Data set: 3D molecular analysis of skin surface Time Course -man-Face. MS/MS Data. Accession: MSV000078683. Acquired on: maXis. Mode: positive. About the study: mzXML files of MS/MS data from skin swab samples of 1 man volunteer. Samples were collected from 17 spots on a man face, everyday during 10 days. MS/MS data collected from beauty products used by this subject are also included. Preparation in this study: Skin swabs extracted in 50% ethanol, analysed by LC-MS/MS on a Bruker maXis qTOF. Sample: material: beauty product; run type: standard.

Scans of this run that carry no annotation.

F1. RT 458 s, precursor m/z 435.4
{"peaks": [[151.1, 0.34], [239.1, 0.40], [323.5, 0.41], [325.3, 0.31], [369.3, 0.34], [369.3, 0.53], [394.3, 0.31], [435.2, 0.36], [435.4, 1.00], [435.4, 0.33]]}

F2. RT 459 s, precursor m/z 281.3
{"peaks": [[137.3, 0.13], [182.2, 0.05], [206.2, 0.32], [235.2, 0.24], [265.3, 0.31], [279.2, 0.30], [279.2, 0.23], [281.2, 1.00]]}

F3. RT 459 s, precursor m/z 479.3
{"peaks": [[133.1, 0.30], [230.9, 0.25], [362.9, 0.25], [411.2, 1.00], [411.8, 0.27], [412.2, 0.40], [414.3, 0.25], [438.3, 0.29], [477.3, 0.34], [479.4, 0.29]]}

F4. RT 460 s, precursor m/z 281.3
{"peaks": [[107.1, 0.33], [161.1, 0.43], [209.1, 0.25], [215.8, 0.25], [217.1, 0.32], [220.9, 0.35], [265.3, 0.28], [279.1, 0.40], [281.2, 0.44], [281.2, 1.00]]}

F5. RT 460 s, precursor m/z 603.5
{"peaks": [[227.0, 0.50], [301.2, 0.45], [325.3, 0.66], [411.2, 0.54], [466.9, 0.44], [581.7, 0.46], [600.4, 1.00], [601.4, 0.63], [601.9, 0.42], [603.4, 0.71]]}

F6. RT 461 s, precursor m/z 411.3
{"peaks": [[142.9, 0.05], [168.4, 0.06], [207.6, 0.07], [273.0, 0.05], [297.2, 0.06], [354.3, 0.05], [354.3, 0.05], [369.1, 0.06], [409.7, 0.07], [411.2, 1.00]]}

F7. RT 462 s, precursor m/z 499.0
{"peaks": [[208.9, 0.50], [226.9, 1.00], [231.2, 0.44], [246.9, 0.40], [270.0, 0.40], [327.3, 0.41], [430.9, 0.43], [465.6, 0.34], [496.3, 0.61], [496.8, 0.45]]}

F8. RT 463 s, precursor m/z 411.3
{"peaks": [[75.8, 0.08], [144.9, 0.07], [179.3, 0.08], [183.2, 0.09], [214.4, 0.09], [245.9, 0.08], [276.9, 0.09], [354.3, 0.08], [369.5, 0.08], [411.2, 1.00]]}

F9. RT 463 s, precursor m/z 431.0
{"peaks": [[99.8, 0.40], [159.0, 0.51], [227.0, 1.00], [228.0, 0.32], [305.4, 0.32], [309.3, 0.31], [320.9, 0.36], [323.2, 0.33], [429.0, 0.39], [429.3, 0.40]]}

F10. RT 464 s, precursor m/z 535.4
{"peaks": [[227.0, 0.44], [263.1, 0.28], [264.9, 0.25], [320.2, 0.22], [454.0, 0.25], [508.4, 0.27], [533.3, 0.25], [533.5, 0.27], [533.8, 0.27], [535.3, 1.00]]}

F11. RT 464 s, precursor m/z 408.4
{"peaks": [[111.5, 0.45], [142.9, 1.00], [204.2, 0.54], [221.2, 0.50], [250.2, 0.53], [253.1, 0.47], [309.3, 0.43], [310.3, 0.83], [406.3, 0.49], [408.2, 0.42]]}

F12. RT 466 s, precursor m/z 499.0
{"peaks": [[118.0, 0.46], [184.9, 0.34], [227.0, 1.00], [228.0, 0.39], [315.9, 0.40], [362.9, 0.64], [432.3, 0.51], [434.9, 0.36], [496.3, 0.41], [496.7, 0.57]]}

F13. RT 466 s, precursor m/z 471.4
{"peaks": [[191.2, 0.70], [203.6, 0.29], [242.7, 0.39], [336.8, 0.42], [401.9, 0.33], [411.2, 0.50], [467.1, 0.21], [471.2, 0.41], [471.3, 0.74], [471.4, 1.00]]}

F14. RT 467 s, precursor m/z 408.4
{"peaks": [[181.3, 0.48], [221.2, 0.47], [222.2, 0.56], [227.0, 0.45], [236.2, 0.79], [250.2, 1.00], [309.3, 0.40], [362.3, 0.41], [391.3, 0.43], [406.3, 0.67]]}

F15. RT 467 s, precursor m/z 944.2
{"peaks": [[128.7, 0.28], [159.0, 0.21], [193.1, 0.21], [226.9, 0.26], [271.0, 0.22], [362.9, 0.25], [881.6, 0.24], [896.7, 0.21], [940.6, 0.21], [944.0, 1.00]]}

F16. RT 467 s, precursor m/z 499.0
{"peaks": [[183.1, 0.20], [189.1, 0.22], [227.0, 1.00], [230.9, 0.20], [235.1, 0.29], [320.9, 0.19], [362.9, 0.38], [496.2, 0.19], [496.8, 0.22], [499.4, 0.22]]}

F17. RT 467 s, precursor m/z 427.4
{"peaks": [[102.0, 0.38], [186.0, 0.36], [227.0, 0.31], [289.1, 0.39], [307.2, 0.52], [318.6, 0.30], [362.9, 0.33], [382.3, 0.34], [425.3, 0.30], [427.3, 1.00]]}

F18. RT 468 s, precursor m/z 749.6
{"peaks": [[217.1, 0.40], [222.2, 0.36], [226.9, 0.43], [298.2, 0.38], [365.1, 0.39], [587.8, 0.41], [654.8, 0.36], [712.9, 0.37], [749.4, 0.80], [749.5, 1.00]]}

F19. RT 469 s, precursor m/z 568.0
{"peaks": [[96.9, 0.47], [159.0, 0.42], [226.9, 0.45], [294.9, 0.39], [362.9, 1.00], [363.2, 0.42], [430.9, 0.97], [431.0, 0.36], [432.9, 0.32], [566.3, 0.41]]}

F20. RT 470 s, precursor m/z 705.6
{"peaks": [[227.0, 0.83], [234.2, 0.51], [291.9, 0.50], [309.2, 0.49], [325.3, 0.52], [362.9, 0.60], [430.9, 0.56], [566.9, 1.00], [705.4, 0.74], [705.5, 0.70]]}

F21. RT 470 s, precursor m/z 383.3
{"peaks": [[149.2, 0.28], [213.1, 0.28], [273.1, 0.22], [291.9, 0.22], [298.3, 0.22], [340.2, 0.21], [381.1, 0.27], [381.3, 0.50], [383.3, 1.00], [383.3, 0.59]]}

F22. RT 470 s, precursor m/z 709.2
{"peaks": [[224.9, 0.56], [309.1, 0.58], [392.3, 0.55], [420.9, 0.44], [437.2, 0.51], [505.2, 0.73], [573.1, 0.36], [674.2, 0.44], [705.4, 0.60], [706.5, 1.00]]}

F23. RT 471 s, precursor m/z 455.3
{"peaks": [[142.9, 0.08], [241.6, 0.05], [302.3, 0.04], [327.9, 0.04], [384.6, 0.03], [390.4, 0.04], [414.1, 0.05], [453.4, 0.03], [453.8, 0.03], [455.2, 1.00]]}

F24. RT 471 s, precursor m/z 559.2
{"peaks": [[142.2, 0.18], [263.1, 0.22], [355.2, 0.15], [411.2, 0.15], [423.1, 0.16], [525.3, 0.19], [559.1, 1.00], [559.2, 0.18], [559.3, 0.16], [559.4, 0.33]]}

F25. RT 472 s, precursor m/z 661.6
{"peaks": [[138.9, 0.31], [243.9, 0.30], [411.3, 0.33], [455.2, 0.38], [591.2, 0.34], [615.4, 0.30], [658.5, 0.30], [661.3, 0.43], [661.4, 1.00], [661.5, 0.29]]}

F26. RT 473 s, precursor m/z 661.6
{"peaks": [[121.0, 0.32], [134.1, 0.33], [324.6, 0.32], [376.3, 0.32], [455.2, 0.93], [457.2, 0.32], [591.2, 0.64], [608.8, 0.44], [659.0, 0.38], [661.4, 1.00]]}

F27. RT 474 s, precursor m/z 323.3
{"peaks": [[81.0, 0.06], [227.2, 0.31], [320.9, 0.36], [321.1, 0.21], [323.2, 0.11], [323.3, 1.00], [323.4, 0.06]]}

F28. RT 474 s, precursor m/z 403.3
{"peaks": [[135.0, 0.13], [195.1, 0.11], [226.9, 0.15], [315.5, 0.12], [317.4, 0.16], [337.1, 0.14], [360.3, 0.14], [373.4, 0.13], [401.2, 0.16], [403.3, 1.00]]}

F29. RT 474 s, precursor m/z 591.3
{"peaks": [[142.9, 0.57], [184.9, 0.21], [268.1, 0.21], [455.2, 1.00], [457.2, 0.26], [515.4, 0.25], [523.2, 0.31], [589.3, 0.23], [589.4, 0.23], [589.4, 0.42]]}

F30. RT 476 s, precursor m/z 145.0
{"peaks": [[84.7, 0.21], [85.9, 0.12], [104.0, 0.43], [106.0, 0.39], [122.0, 1.00], [124.0, 0.74], [125.5, 0.08], [132.0, 0.43], [134.0, 0.61], [145.0, 0.19]]}

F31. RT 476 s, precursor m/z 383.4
{"peaks": [[168.1, 0.36], [227.0, 0.35], [338.3, 1.00], [338.4, 0.40], [339.3, 0.50], [359.4, 0.43], [381.2, 0.34], [381.3, 0.43], [383.3, 0.38], [383.3, 0.83]]}

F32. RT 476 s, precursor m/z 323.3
{"peaks": [[135.3, 0.12], [221.2, 0.39], [227.0, 0.25], [265.2, 0.30], [284.3, 0.13], [303.0, 0.07], [323.0, 0.28], [323.2, 0.21], [323.3, 1.00], [323.3, 0.10]]}

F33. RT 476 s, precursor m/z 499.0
{"peaks": [[152.1, 0.44], [159.0, 0.31], [227.0, 1.00], [294.9, 0.31], [362.9, 0.38], [387.9, 0.49], [455.3, 0.29], [496.3, 0.58], [496.8, 0.29], [497.3, 0.37]]}

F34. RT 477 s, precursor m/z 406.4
{"peaks": [[79.4, 0.09], [152.1, 0.10], [188.8, 0.10], [195.1, 0.10], [203.1, 0.10], [221.2, 0.18], [237.2, 0.10], [360.3, 0.22], [406.2, 0.18], [406.3, 1.00]]}

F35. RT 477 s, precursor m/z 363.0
{"peaks": [[87.6, 0.55], [159.0, 0.66], [227.0, 1.00], [227.0, 0.60], [249.2, 0.44], [273.2, 0.38], [283.7, 0.44], [323.3, 0.57], [363.2, 0.28], [363.3, 0.38]]}

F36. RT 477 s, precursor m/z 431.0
{"peaks": [[179.1, 0.29], [227.0, 1.00], [229.0, 0.20], [243.2, 0.23], [316.9, 0.19], [353.3, 0.52], [362.9, 0.44], [390.3, 0.26], [391.2, 0.24], [429.3, 0.21]]}

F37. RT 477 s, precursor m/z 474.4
{"peaks": [[199.1, 0.30], [269.0, 0.18], [364.2, 0.23], [405.2, 0.19], [406.3, 0.19], [452.3, 0.18], [471.4, 0.19], [472.4, 0.21], [474.3, 1.00], [474.4, 0.26]]}

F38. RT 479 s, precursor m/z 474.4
{"peaks": [[150.1, 0.20], [169.5, 0.16], [187.5, 0.15], [397.2, 0.18], [397.3, 1.00], [406.3, 0.15], [454.6, 0.16], [471.2, 0.17], [471.3, 0.19], [474.3, 0.45]]}

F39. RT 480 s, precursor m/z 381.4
{"peaks": [[105.1, 0.21], [145.7, 0.20], [193.5, 0.15], [203.7, 0.21], [316.1, 0.22], [334.8, 0.15], [339.2, 0.14], [381.1, 0.17], [381.3, 1.00], [381.4, 0.15]]}

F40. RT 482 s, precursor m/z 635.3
{"peaks": [[159.0, 0.26], [255.2, 0.26], [277.2, 0.25], [320.9, 0.36], [362.9, 0.55], [430.9, 0.46], [499.3, 1.00], [501.3, 0.32], [567.3, 0.34], [593.2, 0.27]]}

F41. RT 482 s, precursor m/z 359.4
{"peaks": [[130.1, 0.38], [132.1, 0.29], [137.3, 0.36], [214.5, 0.30], [220.9, 0.41], [227.0, 0.58], [341.3, 0.56], [344.3, 0.31], [359.2, 1.00], [359.3, 0.28]]}

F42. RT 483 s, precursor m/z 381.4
{"peaks": [[176.0, 0.16], [226.1, 0.13], [227.0, 0.10], [274.2, 0.09], [311.1, 0.09], [337.9, 0.13], [338.3, 0.16], [343.1, 0.11], [381.3, 1.00], [381.8, 0.14]]}

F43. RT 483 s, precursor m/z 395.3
{"peaks": [[108.9, 0.24], [142.9, 0.22], [222.9, 0.24], [270.9, 0.19], [311.2, 0.21], [353.3, 0.37], [387.5, 0.24], [391.7, 0.24], [393.3, 0.41], [395.2, 1.00]]}

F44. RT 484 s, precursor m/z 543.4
{"peaks": [[142.9, 0.10], [395.3, 0.03], [422.9, 0.03], [423.3, 0.03], [439.3, 0.03], [463.3, 0.03], [519.6, 0.03], [540.9, 0.04], [543.3, 1.00], [543.4, 0.04]]}

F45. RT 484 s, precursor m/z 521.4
{"peaks": [[184.9, 0.10], [294.2, 0.09], [441.2, 0.09], [441.4, 1.00], [441.4, 0.11], [442.4, 0.47], [443.4, 0.12], [455.2, 0.12], [514.7, 0.14], [519.3, 0.18]]}

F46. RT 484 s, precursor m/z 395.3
{"peaks": [[87.4, 0.08], [142.9, 0.14], [229.5, 0.10], [243.7, 0.08], [350.3, 0.10], [353.3, 0.10], [376.3, 0.09], [393.2, 0.15], [393.3, 0.19], [395.2, 1.00]]}

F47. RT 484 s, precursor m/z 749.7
{"peaks": [[142.9, 0.13], [269.5, 0.15], [395.2, 0.14], [408.3, 0.14], [543.3, 0.44], [639.8, 0.15], [706.5, 0.19], [742.0, 0.14], [749.5, 1.00], [749.6, 0.15]]}

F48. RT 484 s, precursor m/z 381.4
{"peaks": [[226.9, 0.12], [321.2, 0.17], [338.3, 0.19], [339.2, 0.20], [339.9, 0.21], [340.9, 0.25], [378.2, 0.12], [381.3, 0.16], [381.3, 1.00], [381.7, 0.06]]}

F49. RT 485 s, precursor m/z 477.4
{"peaks": [[271.0, 0.27], [367.2, 0.25], [384.3, 0.22], [395.2, 0.25], [397.3, 1.00], [398.3, 0.54], [398.4, 0.45], [399.3, 0.20], [475.3, 0.26], [477.3, 0.37]]}

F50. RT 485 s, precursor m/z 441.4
{"peaks": [[213.6, 0.03], [329.1, 0.15], [356.3, 0.04], [372.5, 0.20], [396.9, 0.33], [397.3, 0.18], [438.3, 0.34], [439.1, 0.18], [439.3, 0.24], [441.3, 1.00]]}

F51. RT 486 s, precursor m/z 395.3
{"peaks": [[130.8, 0.11], [142.9, 0.09], [164.4, 0.09], [175.5, 0.06], [230.2, 0.01], [385.2, 0.05], [388.0, 0.03], [393.2, 0.07], [393.3, 0.13], [395.2, 1.00]]}

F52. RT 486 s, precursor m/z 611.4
{"peaks": [[97.7, 0.29], [215.1, 0.23], [226.9, 0.29], [300.9, 0.27], [423.3, 0.25], [543.3, 1.00], [544.3, 0.41], [609.3, 0.38], [611.3, 0.37], [611.3, 0.23]]}

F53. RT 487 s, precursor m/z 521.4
{"peaks": [[217.1, 0.17], [319.7, 0.17], [366.9, 0.16], [441.4, 1.00], [441.4, 0.16], [442.4, 0.17], [451.7, 0.17], [455.3, 0.15], [519.4, 0.15], [521.3, 0.29]]}

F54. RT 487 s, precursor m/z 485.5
{"peaks": [[92.7, 0.20], [210.1, 0.19], [242.9, 0.16], [428.7, 0.13], [467.3, 0.20], [482.5, 0.16], [483.3, 0.10], [485.1, 0.12], [485.3, 0.34], [485.4, 1.00]]}

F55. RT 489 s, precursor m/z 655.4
{"peaks": [[308.3, 0.15], [440.3, 0.15], [468.4, 0.27], [543.3, 0.16], [585.2, 0.15], [587.3, 1.00], [588.3, 0.46], [589.3, 0.48], [606.4, 0.26], [655.3, 0.18]]}

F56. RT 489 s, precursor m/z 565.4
{"peaks": [[221.1, 0.14], [242.9, 0.15], [283.2, 0.12], [294.9, 0.13], [430.9, 0.25], [485.4, 1.00], [486.4, 0.40], [499.3, 0.12], [500.3, 0.15], [522.9, 0.16]]}

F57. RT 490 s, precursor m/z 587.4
{"peaks": [[142.9, 0.10], [239.1, 0.09], [265.2, 0.06], [283.2, 0.10], [441.4, 0.08], [467.4, 0.09], [469.4, 0.09], [540.4, 0.08], [540.9, 0.07], [587.3, 1.00]]}

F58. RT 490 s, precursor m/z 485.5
{"peaks": [[145.3, 0.06], [230.2, 0.07], [231.1, 0.06], [277.4, 0.07], [304.9, 0.07], [316.2, 0.06], [421.1, 0.06], [441.3, 0.07], [485.4, 1.00], [485.5, 0.10]]}

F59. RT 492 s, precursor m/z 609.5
{"peaks": [[130.8, 0.14], [136.4, 0.15], [404.9, 0.12], [529.4, 1.00], [529.5, 0.15], [530.4, 0.53], [543.3, 0.17], [562.9, 0.14], [563.4, 0.14], [609.3, 0.17]]}

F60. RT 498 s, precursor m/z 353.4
{"peaks": [[203.1, 0.05], [217.8, 0.05], [222.0, 0.05], [285.2, 0.05], [327.3, 0.06], [331.3, 0.15], [332.3, 0.10], [338.3, 0.05], [351.2, 0.05], [353.3, 1.00]]}

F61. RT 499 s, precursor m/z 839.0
{"peaks": [[161.0, 0.22], [226.9, 1.00], [433.0, 0.25], [498.9, 0.26], [566.9, 0.24], [567.9, 0.27], [634.9, 0.24], [702.9, 0.37], [824.7, 0.21], [835.0, 0.20]]}

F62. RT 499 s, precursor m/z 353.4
{"peaks": [[99.1, 0.04], [113.2, 0.04], [144.2, 0.04], [195.1, 0.04], [215.2, 0.04], [257.6, 0.04], [313.3, 0.04], [314.4, 0.04], [331.3, 0.12], [353.3, 1.00]]}

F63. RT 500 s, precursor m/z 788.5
{"peaks": [[243.9, 0.40], [565.4, 0.44], [588.3, 0.46], [608.9, 0.48], [680.1, 0.47], [705.5, 0.68], [710.4, 0.40], [719.4, 1.00], [720.4, 0.58], [722.4, 0.39]]}

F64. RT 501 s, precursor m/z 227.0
{"peaks": [[91.0, 0.28], [159.0, 1.00], [160.0, 0.26], [161.0, 0.18], [182.1, 0.41], [203.0, 0.38], [225.1, 0.24], [227.2, 0.24]]}

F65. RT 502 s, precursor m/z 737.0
{"peaks": [[159.0, 0.42], [227.0, 0.51], [298.9, 0.53], [430.9, 0.44], [498.9, 0.37], [661.5, 1.00], [733.5, 0.41], [734.5, 0.40], [735.4, 1.00], [737.0, 0.57]]}

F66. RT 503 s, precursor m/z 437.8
{"peaks": [[165.1, 0.44], [257.2, 0.24], [278.2, 0.51], [395.2, 0.34], [396.9, 0.25], [399.2, 0.40], [437.7, 1.00], [437.8, 0.64], [437.8, 0.23], [438.1, 0.27]]}

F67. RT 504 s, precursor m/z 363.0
{"peaks": [[134.1, 0.42], [159.0, 0.68], [179.3, 0.41], [226.2, 0.37], [227.0, 1.00], [235.5, 0.37], [297.0, 0.44], [360.3, 0.36], [361.2, 0.36], [362.7, 0.58]]}

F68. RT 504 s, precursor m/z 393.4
{"peaks": [[143.6, 0.32], [183.1, 0.34], [227.3, 0.36], [251.1, 0.32], [255.1, 0.25], [293.2, 0.34], [353.3, 0.32], [384.7, 0.41], [393.2, 0.26], [393.3, 1.00]]}

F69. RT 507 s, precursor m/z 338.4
{"peaks": [[132.9, 0.41], [165.2, 0.50], [175.6, 0.41], [242.8, 0.44], [314.6, 0.44], [321.3, 0.65], [322.3, 0.70], [323.3, 0.51], [338.1, 0.42], [338.3, 1.00]]}

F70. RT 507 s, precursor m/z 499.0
{"peaks": [[159.0, 0.15], [204.8, 0.13], [227.0, 1.00], [362.1, 0.15], [362.9, 0.39], [430.2, 0.13], [453.3, 0.17], [496.3, 0.17], [496.8, 0.14], [497.2, 0.16]]}

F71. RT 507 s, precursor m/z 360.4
{"peaks": [[91.2, 0.20], [153.1, 0.21], [159.0, 0.20], [223.1, 0.21], [226.9, 1.00], [227.0, 0.22], [228.0, 0.25], [260.0, 0.31], [343.3, 0.20], [360.3, 0.28]]}

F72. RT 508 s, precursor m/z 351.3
{"peaks": [[163.2, 0.15], [245.2, 0.14], [258.7, 0.11], [313.3, 0.12], [331.3, 0.19], [349.2, 0.17], [351.2, 0.13], [351.3, 1.00], [351.3, 0.21], [351.4, 0.22]]}

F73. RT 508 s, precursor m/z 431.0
{"peaks": [[147.5, 0.13], [159.0, 0.16], [225.2, 0.13], [227.0, 1.00], [228.0, 0.19], [294.9, 0.11], [325.3, 0.13], [362.9, 0.14], [409.3, 0.11], [431.3, 0.22]]}

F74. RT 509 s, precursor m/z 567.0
{"peaks": [[103.8, 0.39], [158.8, 0.25], [159.0, 0.27], [171.2, 0.26], [227.0, 0.86], [294.9, 0.39], [362.9, 1.00], [430.9, 0.66], [498.9, 0.30], [557.2, 0.26]]}

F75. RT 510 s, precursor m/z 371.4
{"peaks": [[129.1, 1.00], [147.1, 0.50], [159.1, 0.40], [193.0, 0.55], [241.2, 0.46], [318.3, 0.42], [369.2, 0.38], [369.4, 0.40], [369.4, 0.39], [371.3, 0.36]]}

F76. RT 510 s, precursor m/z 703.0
{"peaks": [[227.0, 0.46], [234.1, 0.25], [294.9, 0.37], [301.2, 0.23], [362.9, 1.00], [404.9, 0.21], [430.9, 0.89], [498.9, 0.37], [529.5, 0.26], [566.9, 0.29]]}

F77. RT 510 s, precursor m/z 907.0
{"peaks": [[226.9, 1.00], [498.9, 0.22], [566.9, 0.24], [634.9, 0.25], [634.9, 0.22], [702.9, 0.37], [702.9, 0.27], [719.5, 0.22], [770.8, 0.29], [771.9, 0.26]]}

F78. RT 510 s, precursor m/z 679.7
{"peaks": [[339.0, 0.23], [351.3, 1.00], [352.3, 0.27], [409.3, 0.31], [512.9, 0.24], [543.9, 0.29], [676.4, 0.29], [677.4, 0.46], [677.4, 0.28], [680.0, 0.24]]}

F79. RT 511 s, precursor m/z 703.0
{"peaks": [[159.0, 0.37], [227.0, 0.77], [362.9, 0.39], [430.9, 1.00], [431.9, 0.29], [448.1, 0.28], [463.3, 0.32], [498.9, 0.61], [566.9, 0.45], [700.0, 0.63]]}

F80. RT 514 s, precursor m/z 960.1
{"peaks": [[226.9, 0.25], [352.3, 0.24], [362.9, 0.30], [415.1, 0.28], [584.8, 0.28], [703.0, 0.24], [828.8, 0.25], [957.7, 0.25], [960.0, 1.00], [960.2, 0.26]]}

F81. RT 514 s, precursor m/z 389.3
{"peaks": [[180.9, 0.07], [252.9, 0.14], [260.2, 0.16], [293.8, 0.17], [339.7, 0.14], [342.8, 0.12], [387.3, 1.00], [389.3, 0.15], [389.3, 0.19], [389.4, 0.16]]}

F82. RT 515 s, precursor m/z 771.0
{"peaks": [[149.6, 0.27], [159.0, 0.30], [227.0, 0.79], [362.9, 0.30], [430.9, 0.37], [431.9, 0.28], [498.9, 0.36], [566.9, 1.00], [634.9, 0.39], [702.9, 0.38]]}

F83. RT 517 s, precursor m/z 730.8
{"peaks": [[184.9, 0.07], [226.9, 0.16], [302.2, 0.07], [314.9, 0.06], [320.9, 0.05], [374.6, 0.07], [393.3, 1.00], [394.3, 0.27], [395.3, 0.09], [430.9, 0.09]]}

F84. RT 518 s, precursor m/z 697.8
{"peaks": [[123.5, 0.13], [150.5, 0.14], [264.3, 0.14], [311.3, 0.22], [333.2, 0.14], [360.3, 1.00], [361.3, 0.25], [362.3, 0.13], [362.9, 0.25], [430.9, 0.33]]}

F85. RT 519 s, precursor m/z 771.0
{"peaks": [[159.0, 0.58], [217.1, 0.34], [227.0, 0.86], [362.9, 0.78], [430.9, 0.75], [498.9, 1.00], [499.9, 0.41], [566.9, 0.59], [634.9, 0.71], [702.9, 0.48]]}

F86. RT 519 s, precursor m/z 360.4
{"peaks": [[103.6, 0.09], [159.0, 0.12], [227.0, 0.32], [249.1, 0.10], [255.2, 0.10], [343.3, 0.09], [355.6, 0.09], [358.4, 0.15], [360.3, 1.00], [360.4, 0.11]]}

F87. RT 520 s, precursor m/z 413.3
{"peaks": [[271.2, 0.31], [345.9, 0.32], [371.2, 0.35], [402.2, 0.30], [411.3, 1.00], [411.3, 0.33], [411.4, 0.27], [411.7, 0.33], [413.3, 0.86], [413.3, 0.35]]}

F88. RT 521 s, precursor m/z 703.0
{"peaks": [[159.0, 0.56], [227.0, 0.51], [362.9, 0.32], [417.5, 0.25], [430.9, 1.00], [498.9, 0.25], [566.9, 0.66], [699.5, 0.25], [701.4, 0.30], [702.9, 0.32]]}

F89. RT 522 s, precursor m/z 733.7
{"peaks": [[188.3, 0.14], [227.0, 0.21], [264.3, 0.15], [356.3, 0.14], [362.9, 0.28], [393.3, 1.00], [394.3, 0.48], [596.4, 0.15], [634.9, 0.23], [733.5, 0.35]]}

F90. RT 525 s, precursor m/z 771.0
{"peaks": [[144.6, 0.26], [159.0, 0.62], [226.9, 0.81], [362.9, 0.34], [430.9, 0.38], [498.9, 1.00], [505.3, 0.48], [566.9, 0.66], [634.9, 0.26], [766.5, 0.27]]}

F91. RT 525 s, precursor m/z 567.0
{"peaks": [[159.0, 0.29], [163.3, 0.20], [227.0, 0.59], [324.9, 0.18], [362.9, 1.00], [430.9, 0.53], [498.6, 0.18], [498.9, 0.19], [505.2, 0.18], [530.8, 0.17]]}

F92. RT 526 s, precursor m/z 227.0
{"peaks": [[91.0, 0.41], [101.3, 0.19], [125.7, 0.34], [133.9, 0.13], [156.0, 0.21], [159.0, 1.00], [185.0, 0.13], [225.1, 0.16], [226.9, 0.15], [226.9, 0.19]]}

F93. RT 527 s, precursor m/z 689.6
{"peaks": [[227.0, 0.75], [250.8, 0.54], [384.4, 0.37], [430.9, 0.36], [549.3, 0.46], [619.2, 0.45], [646.2, 0.45], [658.5, 0.41], [669.4, 0.57], [689.5, 1.00]]}

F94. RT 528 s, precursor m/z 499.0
{"peaks": [[77.3, 0.11], [114.0, 0.12], [159.0, 0.33], [160.4, 0.11], [189.1, 0.12], [227.0, 1.00], [227.0, 0.13], [294.9, 0.16], [362.9, 0.27], [499.2, 0.11]]}

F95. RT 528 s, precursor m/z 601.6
{"peaks": [[176.5, 0.16], [195.0, 0.16], [227.0, 0.16], [263.1, 0.15], [263.2, 0.18], [362.9, 0.21], [430.9, 0.16], [566.9, 0.22], [600.0, 0.20], [601.5, 1.00]]}

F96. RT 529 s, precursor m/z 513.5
{"peaks": [[102.7, 0.07], [135.0, 0.06], [184.9, 0.06], [311.0, 0.07], [445.1, 0.06], [477.0, 0.07], [510.9, 0.07], [511.3, 0.07], [513.3, 0.07], [513.4, 1.00]]}

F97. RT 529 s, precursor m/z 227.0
{"peaks": [[116.9, 0.31], [158.7, 0.25], [159.0, 1.00], [162.0, 0.46], [175.1, 0.32], [178.0, 0.13], [206.9, 0.46], [212.1, 0.30], [225.1, 0.40], [227.0, 0.50]]}

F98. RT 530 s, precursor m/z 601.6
{"peaks": [[226.9, 0.36], [294.9, 0.20], [337.1, 0.16], [532.4, 0.17], [598.6, 0.30], [599.4, 0.17], [599.8, 0.26], [601.5, 1.00], [601.8, 0.27], [601.9, 0.23]]}

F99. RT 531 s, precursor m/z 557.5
{"peaks": [[227.0, 0.44], [294.9, 0.42], [336.9, 0.35], [404.4, 0.31], [461.6, 0.32], [502.9, 0.36], [512.9, 0.32], [557.1, 0.32], [557.4, 1.00], [557.7, 0.46]]}

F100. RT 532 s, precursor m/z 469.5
{"peaks": [[91.0, 0.08], [201.0, 0.09], [267.5, 0.09], [269.0, 0.09], [411.0, 0.09], [428.1, 0.09], [467.5, 0.09], [469.4, 1.00], [469.4, 0.13], [469.6, 0.11]]}

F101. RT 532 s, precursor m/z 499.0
{"peaks": [[91.0, 0.15], [159.0, 0.15], [227.0, 1.00], [228.0, 0.25], [294.9, 0.18], [362.9, 0.50], [363.9, 0.12], [430.9, 0.18], [466.3, 0.14], [499.4, 0.32]]}

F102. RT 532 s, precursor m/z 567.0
{"peaks": [[159.0, 0.21], [162.9, 0.10], [207.1, 0.10], [227.0, 0.28], [294.9, 0.31], [362.9, 0.40], [388.9, 0.12], [430.9, 1.00], [532.4, 0.11], [563.2, 0.11]]}

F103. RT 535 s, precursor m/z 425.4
{"peaks": [[243.9, 0.12], [303.6, 0.09], [361.2, 0.10], [365.2, 0.10], [409.7, 0.11], [423.2, 0.13], [423.4, 0.09], [425.3, 0.11], [425.4, 1.00], [425.4, 0.09]]}

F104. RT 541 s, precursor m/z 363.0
{"peaks": [[97.4, 0.20], [147.1, 0.15], [159.0, 0.70], [160.0, 0.14], [194.3, 0.19], [226.9, 1.00], [295.1, 0.19], [361.3, 0.15], [361.3, 0.14], [363.2, 0.16]]}

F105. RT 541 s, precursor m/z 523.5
{"peaks": [[90.6, 0.14], [227.0, 0.18], [282.9, 0.19], [298.4, 0.14], [388.9, 0.19], [430.9, 0.14], [499.3, 0.24], [520.5, 0.15], [523.3, 0.16], [523.4, 1.00]]}

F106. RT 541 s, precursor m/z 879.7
{"peaks": [[160.0, 0.19], [163.1, 0.16], [226.9, 0.15], [248.5, 0.17], [264.9, 0.16], [741.9, 0.15], [759.6, 0.20], [799.5, 0.15], [848.4, 0.17], [879.5, 1.00]]}

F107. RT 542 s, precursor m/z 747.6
{"peaks": [[227.0, 0.28], [540.9, 0.19], [573.2, 0.16], [615.5, 0.19], [627.5, 0.25], [628.5, 0.19], [709.5, 0.20], [737.2, 0.17], [747.4, 1.00], [747.5, 0.17]]}

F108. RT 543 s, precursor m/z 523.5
{"peaks": [[182.1, 0.27], [285.3, 0.21], [300.4, 0.20], [320.9, 0.22], [362.9, 0.33], [389.9, 0.24], [430.9, 0.20], [498.9, 0.24], [523.4, 1.00], [523.6, 0.19]]}

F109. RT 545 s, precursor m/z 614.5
{"peaks": [[142.3, 0.31], [227.0, 0.36], [277.1, 0.37], [448.9, 0.31], [543.6, 0.32], [583.3, 0.32], [611.4, 0.33], [612.2, 0.33], [614.4, 1.00], [614.6, 0.36]]}

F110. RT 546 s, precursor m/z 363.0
{"peaks": [[101.5, 0.09], [141.3, 0.11], [159.0, 0.41], [226.6, 0.11], [227.0, 1.00], [228.0, 0.09], [247.1, 0.10], [296.1, 0.08], [361.1, 0.10], [363.2, 0.09]]}

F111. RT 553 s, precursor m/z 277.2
{"peaks": [[112.7, 0.19], [229.0, 0.03], [254.1, 0.24], [256.1, 0.12], [277.0, 0.27], [277.1, 0.18], [277.2, 1.00]]}

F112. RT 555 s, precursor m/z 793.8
{"peaks": [[101.6, 0.56], [247.6, 0.42], [340.3, 0.46], [456.8, 0.45], [757.5, 0.42], [768.2, 0.54], [790.5, 0.44], [792.0, 0.47], [793.5, 0.50], [793.6, 1.00]]}

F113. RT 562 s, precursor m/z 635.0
{"peaks": [[88.1, 0.20], [159.0, 0.52], [227.0, 0.86], [294.9, 0.14], [326.9, 0.14], [362.2, 0.14], [362.9, 0.63], [430.9, 1.00], [431.9, 0.20], [498.9, 0.38]]}

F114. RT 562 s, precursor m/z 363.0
{"peaks": [[122.6, 0.12], [136.1, 0.10], [159.0, 0.26], [161.0, 0.14], [217.2, 0.09], [221.8, 0.12], [225.5, 0.09], [227.0, 1.00], [294.9, 0.09], [363.1, 0.12]]}

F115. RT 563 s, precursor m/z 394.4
{"peaks": [[134.1, 0.32], [159.0, 0.33], [217.5, 0.45], [235.1, 0.33], [239.2, 0.43], [281.2, 0.29], [340.3, 0.31], [392.1, 0.33], [394.3, 0.74], [394.3, 1.00]]}

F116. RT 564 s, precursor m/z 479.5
{"peaks": [[227.9, 0.20], [252.9, 0.29], [352.9, 0.23], [381.8, 0.35], [434.9, 0.28], [445.3, 0.40], [461.9, 0.19], [477.3, 0.27], [479.3, 0.28], [479.4, 1.00]]}

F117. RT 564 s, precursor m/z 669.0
{"peaks": [[227.0, 1.00], [230.9, 0.58], [283.3, 0.54], [362.9, 0.76], [363.9, 0.72], [397.2, 0.60], [430.9, 0.68], [514.6, 0.55], [634.9, 0.60], [666.2, 0.62]]}

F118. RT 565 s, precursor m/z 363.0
{"peaks": [[82.9, 0.10], [158.9, 0.09], [159.0, 0.31], [161.0, 0.08], [227.0, 1.00], [295.2, 0.08], [361.1, 0.10], [361.2, 0.09], [362.7, 0.10], [363.2, 0.10]]}
